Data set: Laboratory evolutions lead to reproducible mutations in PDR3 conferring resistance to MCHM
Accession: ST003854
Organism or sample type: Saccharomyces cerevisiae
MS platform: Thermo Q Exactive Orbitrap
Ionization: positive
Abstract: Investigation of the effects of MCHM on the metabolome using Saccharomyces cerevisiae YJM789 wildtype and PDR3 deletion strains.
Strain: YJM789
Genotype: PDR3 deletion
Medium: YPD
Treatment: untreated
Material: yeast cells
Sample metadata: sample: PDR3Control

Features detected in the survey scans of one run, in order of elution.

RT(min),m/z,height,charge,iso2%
3.27,145.515,2.0e6,1,-
3.27,130.509,1.8e6,-,-
3.27,91.028,1.7e6,-,-
3.27,171.006,1.6e6,-,-
3.27,84.960,1.3e6,-,-
3.27,227.046,1.1e6,-,-
3.27,163.491,1.0e6,-,-
3.27,143.061,9.7e5,-,-
3.27,146.500,9.5e5,-,-
3.27,192.999,9.2e5,-,-
3.27,190.505,8.9e5,-,-
3.27,83.518,8.4e5,-,-
3.27,151.023,8.2e5,-,-
3.27,218.975,8.1e5,-,-
3.27,92.523,7.3e5,-,-
3.27,113.534,7.2e5,-,-
3.27,167.515,6.4e5,-,-
3.27,240.162,6.3e5,-,-
3.27,106.029,6.3e5,-,-
3.27,157.029,6.2e5,-,-
3.27,112.036,6.1e5,-,-
3.27,168.011,6.1e5,-,-
3.27,103.533,5.8e5,-,-
3.27,104.533,5.8e5,-,-
3.27,169.991,5.8e5,-,-
3.27,118.047,5.3e5,-,-
3.27,132.552,5.3e5,-,-
3.27,177.091,5.3e5,-,-
3.27,273.955,5.2e5,-,-
3.27,143.011,5.2e5,-,-
3.27,260.011,5.1e5,-,-
3.27,260.925,5.1e5,-,-
3.27,109.035,5.1e5,-,-
3.27,56.966,5.1e5,-,-
3.27,125.535,4.7e5,-,-
3.27,211.479,4.2e5,-,-
3.27,109.532,4.1e5,-,-
3.27,226.146,4.0e5,-,-
3.27,176.516,4.0e5,-,-
3.27,205.515,3.9e5,-,-
3.27,234.970,3.5e5,-,-
3.27,237.176,3.5e5,-,-
3.27,453.234,3.2e5,-,-
3.27,109.042,3.2e5,-,-
3.27,126.542,3.1e5,-,-
3.27,129.979,3.1e5,-,-
3.27,151.039,3.1e5,-,-
3.27,184.003,3.0e5,-,-
3.27,131.553,3.0e5,-,-
3.27,191.089,2.9e5,-,-
3.27,376.532,2.8e5,-,-
3.27,231.971,2.7e5,-,-
3.27,201.645,2.7e5,-,-
3.27,187.526,2.7e5,-,-
3.27,100.531,2.7e5,-,-
3.27,80.989,2.6e5,-,-
3.27,260.675,2.6e5,-,-
3.27,165.008,2.5e5,-,-
3.27,91.525,2.4e5,-,-
3.27,181.040,2.4e5,-,-
3.27,112.535,2.3e5,-,-
3.27,225.030,2.2e5,-,-
3.27,192.988,2.2e5,-,-
3.27,174.002,2.2e5,-,-
3.27,123.548,2.1e5,-,-
3.27,195.513,2.0e5,-,-
3.27,354.717,2.0e5,-,-
3.27,242.956,1.9e5,-,-
3.27,178.991,1.8e5,-,-
3.27,105.021,1.3e5,-,-
3.29,70.013,1.8e6,-,-
3.29,120.542,1.4e6,-,-
3.29,143.997,1.0e6,-,-
3.29,336.156,9.7e5,3,-
3.29,154.486,9.4e5,-,-
3.29,144.992,7.1e5,-,-
3.29,178.997,6.4e5,-,-
3.29,248.995,6.1e5,-,-
3.29,384.537,4.9e5,3,-
3.29,154.005,4.7e5,-,-
3.29,81.518,4.5e5,-,-
3.29,120.045,4.4e5,-,-
3.29,414.551,4.4e5,3,-
3.29,181.491,4.4e5,-,-
3.29,116.002,3.7e5,-,-
3.29,193.974,3.6e5,-,-
3.29,191.022,3.2e5,-,-
3.29,212.033,3.1e5,-,-
3.29,256.645,3.0e5,-,-
3.29,139.515,2.8e5,-,-
3.29,177.958,2.8e5,-,-
3.29,170.576,2.7e5,-,-
3.29,106.992,2.6e5,-,-
3.29,79.516,2.4e5,-,-
3.29,193.491,2.3e5,-,-
3.29,301.951,1.6e5,-,-
3.29,280.993,1.6e5,-,-
3.30,102.038,1.6e6,-,-
3.30,166.028,6.3e5,-,-
3.30,205.435,5.9e5,-,-
3.30,122.552,5.9e5,-,-
3.30,79.019,5.3e5,-,-
3.30,185.104,4.4e5,-,-
3.30,227.643,2.2e5,-,-
3.30,205.025,1.9e5,-,-
3.30,195.032,1.6e5,-,-
3.31,436.715,7.1e5,2,-
3.31,304.128,5.7e5,-,-
3.31,739.358,5.0e5,3,-
3.31,122.542,2.8e5,-,-
3.31,171.101,2.5e5,-,-
3.31,479.580,2.4e5,3,-
3.31,113.538,2.2e5,-,-
3.31,366.212,2.1e5,-,-
3.31,236.986,1.3e5,-,-
3.33,310.155,1.0e6,3,-
3.33,121.040,7.4e5,-,-
3.33,462.569,5.0e5,3,-
3.33,297.476,4.2e5,-,-
3.33,445.709,3.7e5,-,-
3.33,564.507,3.4e5,-,-
3.33,464.728,3.3e5,-,-
3.33,200.985,3.3e5,-,-
3.33,496.246,2.9e5,-,-
3.33,462.539,2.2e5,3,-
3.33,103.534,2.1e5,-,-
3.34,260.002,9.1e5,-,-
3.34,390.173,8.4e5,3,-
3.34,353.193,7.0e5,-,-
3.34,582.574,4.9e5,-,-
3.34,187.642,4.6e5,-,-
3.34,350.691,3.1e5,-,-
3.34,129.536,2.7e5,-,-
3.34,252.169,2.0e5,-,-
3.34,110.026,2.0e5,-,-
3.34,266.635,1.8e5,-,-
3.34,91.526,1.6e5,-,-
3.34,108.023,1.5e5,-,-
3.35,496.773,1.2e6,2,-
3.35,331.518,9.4e5,3,-
3.35,132.036,6.8e5,-,-
3.35,419.883,5.3e5,3,-
3.35,453.888,3.3e5,-,-
3.35,568.617,3.0e5,3,-
3.35,229.148,2.5e5,-,-
3.35,290.022,1.2e5,-,-
3.37,243.151,2.3e6,2,-
3.37,329.834,1.4e6,3,-
3.37,357.513,9.3e5,3,-
3.37,162.437,7.0e5,3,-
3.37,315.486,6.0e5,-,-
3.37,730.015,4.0e5,3,-
3.37,222.463,3.9e5,-,-
3.37,195.622,3.4e5,-,-
3.37,480.908,2.7e5,-,-
3.37,326.486,2.2e5,-,-
3.38,242.617,1.5e6,2,-
3.38,365.696,5.4e5,-,-
3.38,358.524,5.2e5,3,-
3.38,179.098,3.4e5,-,-
3.38,143.598,2.9e5,-,-
3.38,472.725,1.8e5,-,-
3.39,244.133,1.1e6,3,-
3.39,166.114,1.1e6,-,-
3.39,328.174,8.2e5,3,-
3.39,259.146,6.2e5,-,-
3.39,473.237,5.9e5,3,-
3.39,491.757,3.7e5,-,-
3.39,245.143,3.5e5,-,-
3.39,230.635,2.3e5,-,-
3.39,244.793,2.0e5,-,-
3.39,247.943,1.4e5,-,-
3.41,138.108,2.3e6,-,-
3.41,152.111,2.1e6,2,-
3.41,129.595,5.7e5,-,-
3.41,306.155,5.2e5,3,-
3.41,235.627,5.1e5,-,-
3.41,138.609,3.8e5,-,-
3.41,187.629,2.8e5,-,-
3.41,275.208,2.7e5,-,-
3.41,157.421,2.5e5,-,-
3.41,303.214,2.1e5,-,-
3.41,202.510,1.8e5,-,-
3.41,449.875,1.8e5,-,-
3.42,216.632,6.6e5,-,-
3.42,202.629,6.1e5,-,-
3.42,94.547,4.8e5,-,-
3.42,182.112,4.2e5,-,-
3.42,188.632,2.9e5,-,-
3.42,362.844,2.8e5,-,-
3.42,217.794,2.3e5,-,-
3.42,146.081,1.8e5,-,-
3.42,166.991,1.6e5,-,-
3.42,129.103,1.3e5,-,-
3.43,207.111,3.8e5,-,-
3.43,173.627,3.1e5,-,-
3.43,272.664,2.6e5,-,-
3.43,326.187,1.6e5,-,-
3.43,84.045,1.6e5,-,-
3.45,407.937,5.3e5,-,-
3.45,322.150,4.1e5,-,-
3.45,166.619,2.9e5,-,-
3.45,193.114,2.5e5,-,-
3.46,408.188,3.7e5,-,-
3.46,260.124,3.2e5,-,-
3.46,180.622,2.2e5,-,-
3.46,202.635,2.2e5,-,-
3.46,246.133,2.0e5,-,-
3.46,173.031,1.9e5,-,-
3.46,201.787,1.5e5,-,-
3.46,91.006,1.5e5,-,-
3.46,174.088,1.4e5,-,-
3.46,109.996,1.0e5,-,-
3.47,102.038,5.6e5,-,-
3.47,377.511,3.3e5,-,-
3.47,206.619,3.0e5,-,-
3.47,543.581,2.4e5,3,-
3.47,122.552,2.3e5,-,-
3.47,132.066,2.3e5,-,-
3.47,61.048,1.7e5,-,-
3.47,181.624,1.7e5,-,-
3.47,209.132,1.5e5,-,-
3.47,195.627,1.3e5,-,-
3.47,193.930,1.3e5,-,-
3.47,125.083,1.1e5,-,-
3.49,213.614,4.6e5,-,-
3.49,271.812,2.9e5,-,-
3.49,253.141,2.9e5,-,-
3.49,242.125,2.7e5,-,-
3.49,407.214,2.6e5,-,-
3.49,285.168,2.3e5,3,-
3.49,86.061,2.0e5,-,-
3.49,112.043,1.0e5,-,-
3.50,341.151,6.0e5,-,-
3.50,145.035,3.3e5,-,-
3.50,159.964,1.3e5,-,-
3.50,341.266,1.2e5,-,-
3.50,236.957,1.1e5,-,-
3.50,131.011,9.9e4,-,-
3.50,100.511,9.6e4,-,-
3.50,275.185,8.0e4,-,-
3.51,90.508,8.7e5,-,-
3.51,139.982,3.1e5,-,-
3.51,336.168,2.1e5,-,-
3.51,336.419,1.4e5,-,-
3.51,236.985,1.3e5,-,-
3.53,255.461,6.2e5,3,-
3.53,102.031,5.4e5,-,-
3.53,604.811,3.7e5,2,-
3.53,110.017,3.7e5,-,-
3.53,447.888,2.8e5,-,-
3.53,604.560,2.4e5,2,-
3.53,234.178,2.3e5,-,-
3.53,279.143,1.2e5,-,-
3.53,60.057,9.4e4,-,-
3.53,72.938,9.4e4,-,-
3.54,489.731,3.2e5,2,-
3.54,304.175,3.1e5,-,-
3.54,237.990,2.2e5,-,-
3.54,652.638,1.7e5,3,-
3.54,104.071,1.1e5,-,-
3.54,129.066,9.9e4,-,-
3.54,166.955,9.4e4,-,-
3.55,608.810,5.7e5,2,-
3.55,608.560,4.2e5,2,-
3.55,418.886,2.6e5,-,-
3.55,167.982,1.5e5,-,-
3.55,184.486,1.3e5,-,-
3.55,243.027,1.2e5,-,-
3.55,243.159,1.1e5,-,-
3.55,144.043,1.1e5,-,-
3.55,147.971,9.5e4,-,-
3.55,178.071,9.2e4,-,-
3.57,115.076,6.4e5,-,-
3.57,612.557,2.3e5,2,-
3.57,649.301,1.9e5,-,-
3.57,314.417,1.7e5,-,-
3.57,649.551,1.3e5,-,-
3.57,97.065,1.1e5,-,-
3.57,279.007,1.0e5,-,-
3.58,612.808,3.3e5,-,-
3.58,317.495,2.9e5,-,-
3.58,549.003,2.5e5,-,-
3.58,200.033,9.1e4,-,-
3.58,285.958,8.1e4,-,-
3.59,130.008,5.4e5,-,-
3.59,238.373,2.9e5,-,-
3.61,548.753,1.9e5,2,-
3.61,284.472,1.9e5,-,-
3.61,160.181,1.7e5,-,-
3.61,125.038,9.3e4,-,-
3.61,214.152,7.9e4,-,-
3.62,653.304,2.2e5,-,-
3.62,653.049,1.2e5,-,-
3.63,146.165,1.7e6,1,-
3.63,73.587,9.2e5,-,-
3.63,489.982,3.9e5,-,-
3.63,129.139,3.6e5,-,-
3.63,94.100,2.8e5,-,-
3.63,261.037,1.4e5,-,-
3.63,177.978,1.1e5,-,-
3.63,126.055,1.0e5,-,-
3.63,112.113,9.3e4,-,-
3.65,370.177,4.5e5,-,-
3.65,330.762,1.2e5,-,-
3.65,274.450,9.4e4,-,-
3.66,158.003,1.0e6,-,-
3.66,273.949,6.5e5,-,-
3.66,369.927,5.6e5,2,-
3.66,90.009,3.4e5,-,-
3.66,492.899,2.4e5,3,-
3.66,177.967,1.5e5,-,-
3.66,98.009,9.1e4,-,-
3.67,278.197,2.4e5,-,-
3.67,413.965,1.8e5,-,-
3.67,193.989,1.5e5,-,-
3.67,217.999,1.0e5,-,-
3.67,285.149,1.0e5,-,-
3.69,373.925,1.7e6,2,-
3.69,264.944,4.2e5,-,-
3.69,161.003,1.4e5,-,-
3.69,117.935,1.0e5,-,-
3.70,374.176,1.4e6,-,-
3.70,498.231,6.5e5,3,-
3.70,188.998,8.9e4,-,-
3.71,374.677,1.8e5,-,-
3.71,670.284,1.5e5,-,-
3.71,459.971,1.3e5,-,-
3.71,171.025,1.1e5,-,-
3.71,121.072,1.0e5,-,-
3.71,209.999,1.0e5,-,-
3.73,233.175,1.5e6,-,-
3.73,91.024,7.4e5,-,-
3.73,236.126,4.0e5,3,-
3.73,132.036,3.1e5,-,-
3.73,102.050,1.1e5,-,-
3.73,170.981,8.7e4,-,-
3.73,347.243,8.3e4,-,-
3.73,181.123,7.4e4,-,-
3.73,172.994,6.4e4,-,-
3.74,190.993,6.4e5,-,-
3.74,378.175,3.6e5,-,-
3.74,210.933,3.4e5,-,-
3.74,219.970,3.3e5,-,-
3.74,377.924,3.3e5,2,-
3.74,192.004,2.0e5,-,-
3.74,503.563,1.7e5,3,-
3.74,330.562,1.7e5,-,-
3.74,162.002,1.4e5,-,-
3.74,284.459,9.1e4,-,-
3.75,306.191,3.1e5,-,-
3.75,156.966,2.4e5,-,-
3.75,251.950,2.1e5,-,-
3.75,102.014,1.7e5,-,-
3.75,91.007,1.1e5,-,-
3.75,183.102,8.5e4,-,-
3.75,125.046,7.7e4,-,-
3.77,102.038,3.3e5,-,-
3.77,289.165,1.3e5,-,-
3.77,126.030,1.3e5,-,-
3.77,265.112,8.3e4,-,-
3.77,282.911,7.9e4,-,-
3.78,285.457,4.4e5,-,-
3.78,246.398,3.6e5,-,-
3.78,211.128,3.0e5,-,-
3.78,328.195,3.0e5,-,-
3.78,265.975,1.7e5,-,-
3.78,172.989,1.1e5,-,-
3.78,236.957,1.0e5,-,-
3.78,147.971,9.5e4,-,-
3.78,192.977,9.4e4,-,-
3.79,199.030,1.1e6,-,-
3.79,171.035,6.7e5,-,-
3.79,90.009,3.2e5,-,-
3.79,169.998,2.5e5,-,-
3.79,238.928,1.7e5,-,-
3.79,246.649,1.5e5,-,-
3.79,259.154,1.4e5,-,-
3.79,182.004,1.1e5,-,-
3.79,246.659,9.0e4,-,-
3.79,164.995,8.9e4,-,-
3.79,166.004,8.6e4,-,-
3.79,115.558,8.3e4,-,-
3.81,261.170,1.5e6,1,-
3.81,167.999,1.4e6,-,-
3.81,125.530,1.2e6,-,-
3.81,116.525,1.1e6,-,-
3.81,162.998,1.0e6,-,-
3.81,137.038,4.3e5,-,-
3.81,176.972,2.1e5,-,-
3.81,111.024,1.8e5,-,-
3.81,168.999,1.6e5,-,-
3.81,117.025,1.3e5,-,-
3.81,75.056,1.1e5,-,-
3.81,305.994,1.0e5,-,-
3.81,247.965,9.2e4,-,-
3.81,177.986,8.1e4,-,-
3.81,180.022,6.9e4,-,-
3.82,213.149,5.1e5,-,-
3.82,181.978,3.9e5,-,-
